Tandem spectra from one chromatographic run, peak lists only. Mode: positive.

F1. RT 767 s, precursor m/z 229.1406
ions = {229.1398: 100, 186.9811: 12, 190.0962: 10, 154.0383: 8, 172.0884: 8, 184.8860: 6, 214.0756: 5, 187.1005: 5}

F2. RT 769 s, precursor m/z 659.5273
ions = {659.5223: 100, 657.5068: 99, 656.4958: 14, 657.3994: 8, 517.3893: 8, 523.4718: 7, 576.4594: 6, 487.4022: 6, 101.0698: 5, 195.0955: 5}

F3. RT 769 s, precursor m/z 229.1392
ions = {229.1406: 100, 189.1114: 21, 211.1273: 9, 153.1361: 8, 162.9777: 6, 186.9838: 6, 191.1416: 6, 149.0905: 5}

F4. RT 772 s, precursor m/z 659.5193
ions = {659.5235: 100, 657.5038: 54, 656.4876: 8, 523.4710: 6, 101.0713: 6, 235.1298: 5, 617.3999: 4, 447.3753: 4, 151.1420: 4, 229.1502: 3}

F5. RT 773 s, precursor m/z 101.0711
ions = {101.0710: 100, 98.0084: 4}

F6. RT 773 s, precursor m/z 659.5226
ions = {659.5209: 100, 657.5073: 50, 447.3811: 11, 656.5122: 7, 551.4838: 6, 235.1271: 5, 567.4869: 5, 559.4415: 5, 523.4860: 5, 641.4956: 4}

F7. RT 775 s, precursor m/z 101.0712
ions = {101.0704: 100, 100.0756: 11, 100.5083: 7, 100.1138: 4}

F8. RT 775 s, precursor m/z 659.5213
ions = {659.5229: 100, 657.5088: 34, 656.5239: 5, 523.4715: 4, 519.4068: 4, 553.5120: 3, 657.4400: 3, 617.4043: 3, 448.3787: 3, 519.3737: 3}

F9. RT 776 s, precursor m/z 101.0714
ions = {101.0716: 100, 100.0792: 7, 100.3164: 6, 101.3167: 4, 101.3531: 3}

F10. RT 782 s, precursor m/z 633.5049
ions = {633.5073: 100, 630.5154: 97, 545.4965: 39, 631.5224: 35, 527.4895: 29, 631.4597: 19, 517.4241: 10, 601.5150: 10, 217.1924: 9, 135.1178: 9}

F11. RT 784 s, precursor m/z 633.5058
ions = {630.5163: 100, 633.5079: 78, 631.5215: 38, 527.4813: 27, 545.4892: 26, 631.4423: 12, 546.5112: 11, 629.5035: 10, 279.2278: 9, 533.4266: 9}

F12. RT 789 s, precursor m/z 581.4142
ions = {581.4174: 100, 579.4360: 15, 254.2834: 15, 164.9189: 14, 567.4930: 10, 142.9383: 9, 264.2686: 7, 307.2492: 6, 180.1092: 5, 282.3112: 5}

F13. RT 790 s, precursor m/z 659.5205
ions = {659.5206: 100, 657.5073: 29, 656.5240: 13, 656.4828: 9, 638.5135: 4, 488.4052: 3, 569.4893: 3, 643.5279: 2, 655.5333: 2, 234.2309: 2}

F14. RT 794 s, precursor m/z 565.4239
ions = {565.4209: 100, 173.0937: 56, 264.2666: 56, 562.4869: 25, 544.5054: 25, 258.1534: 24, 282.2804: 22, 545.5172: 20, 545.4772: 19, 562.4506: 18}

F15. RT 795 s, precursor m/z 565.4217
ions = {565.4257: 100, 258.1601: 34, 330.2500: 29, 264.2676: 17, 547.5035: 14, 563.4398: 12, 544.5039: 11, 173.0918: 11, 529.4915: 10, 265.2526: 10}

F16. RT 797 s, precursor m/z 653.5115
ions = {653.5114: 100, 651.4988: 28, 346.2601: 12, 193.1852: 6, 358.2412: 6, 574.5118: 6, 639.5386: 5, 650.6122: 5, 266.2375: 4, 323.2566: 4}

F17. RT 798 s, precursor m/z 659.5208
ions = {659.5183: 100, 657.5100: 58, 656.5276: 15, 358.2344: 14, 569.4925: 11, 101.0741: 6, 487.4110: 6, 433.4132: 6, 643.5414: 6, 395.2718: 5}

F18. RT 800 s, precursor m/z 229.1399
ions = {229.1401: 100, 211.1197: 6, 200.1172: 5, 165.9586: 4, 145.9529: 3}

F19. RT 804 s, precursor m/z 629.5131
ions = {627.4922: 100, 629.5112: 83, 626.4893: 8, 611.4908: 6, 613.5245: 5}

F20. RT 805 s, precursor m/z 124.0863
ions = {124.0866: 100, 122.0933: 1}

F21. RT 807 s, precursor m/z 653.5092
ions = {653.5056: 100, 651.4980: 61, 650.4793: 19, 346.2460: 13, 651.3977: 11, 330.2396: 10, 107.0846: 8, 613.4559: 8, 554.7325: 7, 598.3762: 6}

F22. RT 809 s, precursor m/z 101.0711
ions = {101.0714: 100, 100.0741: 10, 101.0510: 3}

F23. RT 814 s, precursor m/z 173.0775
ions = {173.0792: 100, 130.0579: 16, 169.9560: 9, 133.0770: 9, 158.0716: 6}

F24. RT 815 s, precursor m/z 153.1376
ions = {153.1372: 100, 112.1067: 7}

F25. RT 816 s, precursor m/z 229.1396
ions = {229.1385: 100, 163.9610: 17, 204.9935: 8, 184.9342: 7, 121.0750: 6}

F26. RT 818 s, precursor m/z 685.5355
ions = {685.5345: 100, 683.5200: 39, 682.5053: 5, 446.3596: 4, 445.3567: 4, 612.5105: 3, 137.0957: 3, 263.1606: 3, 359.2800: 3, 115.0761: 3}

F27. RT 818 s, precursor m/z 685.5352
ions = {685.5344: 100, 683.5163: 30, 101.0699: 6, 263.1600: 4, 627.0415: 3, 121.0008: 2, 117.0925: 2, 415.9431: 2, 610.4838: 2, 682.5369: 2}

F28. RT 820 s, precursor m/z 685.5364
ions = {685.5367: 100, 683.5171: 21, 101.0692: 4, 585.4455: 3, 682.4911: 2, 682.5460: 2, 681.9099: 2, 210.0875: 2, 649.5422: 2, 682.4393: 2}

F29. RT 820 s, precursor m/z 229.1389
ions = {229.1387: 100, 162.9192: 14, 184.8893: 12, 148.0903: 11, 162.0458: 7, 190.0935: 7, 215.1273: 5, 186.9753: 5, 108.9428: 5}

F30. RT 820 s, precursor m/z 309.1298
ions = {309.1288: 100, 307.2664: 34, 307.1847: 11, 173.1310: 10, 266.1530: 10, 166.1712: 8, 80.9498: 8, 81.0696: 8, 137.1248: 8, 291.1930: 7}

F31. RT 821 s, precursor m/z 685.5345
ions = {685.5353: 100, 683.5184: 20, 101.0719: 5, 263.1601: 3, 102.1305: 3, 586.4585: 2, 435.9686: 2, 125.1035: 1, 445.3688: 1, 117.0943: 1}

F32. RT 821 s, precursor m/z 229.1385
ions = {229.1385: 100, 156.0449: 11, 186.9750: 10, 131.0583: 9, 163.9615: 9, 147.9476: 7}

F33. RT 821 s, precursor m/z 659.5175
ions = {659.5218: 100, 656.5250: 52, 657.5373: 39, 619.4542: 7, 289.1179: 5, 207.0281: 5, 307.2611: 5, 655.5352: 4, 263.1644: 4, 623.4406: 4}

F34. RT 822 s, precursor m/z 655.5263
ions = {655.5240: 100, 653.5087: 82, 653.7388: 4, 350.2114: 4, 198.9935: 3, 346.2171: 3, 652.4800: 3}

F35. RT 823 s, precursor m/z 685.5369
ions = {685.5361: 100, 683.5244: 15, 101.0711: 5, 682.5527: 4, 631.4592: 3, 670.5464: 2, 546.4232: 2, 644.4333: 2, 264.1677: 1, 683.4337: 1}

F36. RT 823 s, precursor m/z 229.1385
ions = {229.1387: 100, 162.9949: 11, 184.8820: 8, 90.9757: 7, 131.0618: 7, 211.1308: 5}

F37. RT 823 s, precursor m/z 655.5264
ions = {653.5091: 100, 655.5263: 89, 652.4954: 9, 589.4514: 5, 346.2412: 5, 348.2735: 4}

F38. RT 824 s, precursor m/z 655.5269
ions = {655.5261: 100, 653.5101: 58, 348.2617: 5, 247.1629: 5, 652.4809: 5, 275.1596: 4, 330.2511: 4, 159.1129: 3, 324.2006: 3, 378.2334: 3}

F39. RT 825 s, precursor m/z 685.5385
ions = {685.5355: 100, 683.5151: 12, 585.4474: 3, 631.4608: 3, 101.0706: 2, 263.1562: 2, 235.1705: 2, 117.0897: 2, 682.4912: 2, 683.3922: 2}

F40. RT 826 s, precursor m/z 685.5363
ions = {685.5370: 100, 683.5179: 14, 682.5496: 4, 101.0711: 2, 631.4582: 2, 263.1681: 2, 267.0804: 2, 446.3686: 1, 645.4376: 1, 450.3783: 1}

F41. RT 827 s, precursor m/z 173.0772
ions = {173.0773: 100, 100.0873: 20, 100.1091: 7, 130.0605: 7, 131.0646: 7}

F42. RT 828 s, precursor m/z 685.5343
ions = {685.5359: 100, 683.5237: 7, 263.1562: 3, 631.4601: 2, 313.2725: 2, 682.5356: 2, 355.0072: 1, 683.6649: 1, 164.9159: 1, 180.1120: 1}

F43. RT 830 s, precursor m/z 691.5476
ions = {691.5462: 100, 688.5510: 11, 689.5663: 11, 687.5496: 4, 632.4601: 2, 631.4595: 2, 674.9594: 2, 688.6084: 2, 95.0859: 2, 661.4700: 1}

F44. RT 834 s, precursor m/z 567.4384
ions = {567.4360: 100, 258.1552: 22, 173.0942: 13, 282.2757: 9, 564.4408: 8, 191.1012: 8, 233.1428: 6, 565.5646: 6, 149.9966: 5, 259.1631: 5}

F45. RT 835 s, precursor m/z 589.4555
ions = {589.4561: 100, 587.5042: 70, 587.5406: 46, 587.4186: 13, 586.5106: 11, 305.2473: 8, 463.3624: 6, 403.3281: 5, 429.3598: 5, 279.2675: 5}

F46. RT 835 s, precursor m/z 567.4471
ions = {567.4396: 100, 258.1575: 26, 173.0889: 15, 332.2660: 15, 565.4498: 14, 310.3045: 9, 547.5218: 8, 101.0662: 8, 565.6060: 7, 546.5185: 7}

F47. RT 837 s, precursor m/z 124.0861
ions = {124.0860: 100, 84.0437: 1}

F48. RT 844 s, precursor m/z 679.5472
ions = {679.5480: 100, 608.4753: 7, 677.4596: 6, 676.5458: 6, 676.5930: 4, 537.4914: 4, 677.5651: 4, 676.4592: 3, 538.4824: 3, 574.5381: 3}

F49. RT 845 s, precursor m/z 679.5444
ions = {679.5505: 100, 676.4591: 11, 677.5017: 11, 677.4479: 11, 676.5259: 9, 677.5590: 9, 676.5797: 8, 223.1151: 8, 613.5134: 8, 615.5289: 8}

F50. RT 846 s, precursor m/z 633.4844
ions = {633.4803: 100, 631.4673: 43, 631.5190: 18, 630.5142: 11, 631.4128: 6, 267.1310: 5, 566.4504: 4, 164.9149: 4, 394.8784: 4, 619.2247: 4}

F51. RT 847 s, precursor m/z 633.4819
ions = {633.4825: 100, 631.4625: 41, 631.5244: 30, 562.5264: 9, 630.5093: 8, 631.4098: 8, 565.4631: 7, 631.3702: 6, 402.0049: 6, 588.9716: 6}

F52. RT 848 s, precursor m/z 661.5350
ions = {661.5347: 100, 659.5191: 25, 658.5438: 17, 590.4547: 6, 658.4835: 6, 592.4763: 4, 148.0071: 4, 263.1639: 4, 571.5021: 3, 591.4708: 3}

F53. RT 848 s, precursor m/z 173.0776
ions = {173.0758: 100, 130.0619: 25, 155.0410: 9}

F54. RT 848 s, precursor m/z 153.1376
ions = {153.1373: 100, 151.1618: 8}

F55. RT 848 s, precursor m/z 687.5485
ions = {687.5505: 100, 685.5378: 89, 263.1544: 10, 685.4322: 7, 631.4625: 5, 633.4755: 4, 684.5283: 4}

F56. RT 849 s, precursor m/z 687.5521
ions = {687.5508: 100, 685.5355: 63, 448.3772: 6, 263.1569: 5, 465.2290: 3, 261.7160: 3, 587.1088: 3, 606.5482: 3}

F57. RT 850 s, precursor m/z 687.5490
ions = {687.5505: 100, 685.5369: 47, 684.5309: 8, 263.1610: 5, 223.1226: 3, 631.4545: 3, 100.0840: 3, 621.4762: 3, 587.4767: 3, 451.3481: 3}

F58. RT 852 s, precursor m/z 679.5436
ions = {679.5474: 100, 677.4092: 18, 677.4501: 15, 677.5119: 14, 676.4756: 10, 676.5671: 9, 631.5284: 8, 559.1415: 8, 607.6954: 7, 175.0885: 7}

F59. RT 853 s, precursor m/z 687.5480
ions = {687.5508: 100, 685.5349: 28, 684.5576: 3, 684.4908: 2, 667.4440: 2, 223.1325: 2, 565.0633: 2, 685.4371: 2, 649.4506: 1, 684.4252: 1}

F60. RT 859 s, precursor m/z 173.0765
ions = {173.0793: 100, 173.0453: 12, 172.0629: 5}

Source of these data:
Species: Mus musculus
Instrument: maXis
Antibiotics: none
Material: feces
Health: FVB, NASH driven HCC, no IgA
Treatment: high-fat diet
Time: 5 months
Genotype: Iga knockout
Method: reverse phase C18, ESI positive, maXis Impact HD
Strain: FVB
Extract: ethanol-water (9:1)
Dataset: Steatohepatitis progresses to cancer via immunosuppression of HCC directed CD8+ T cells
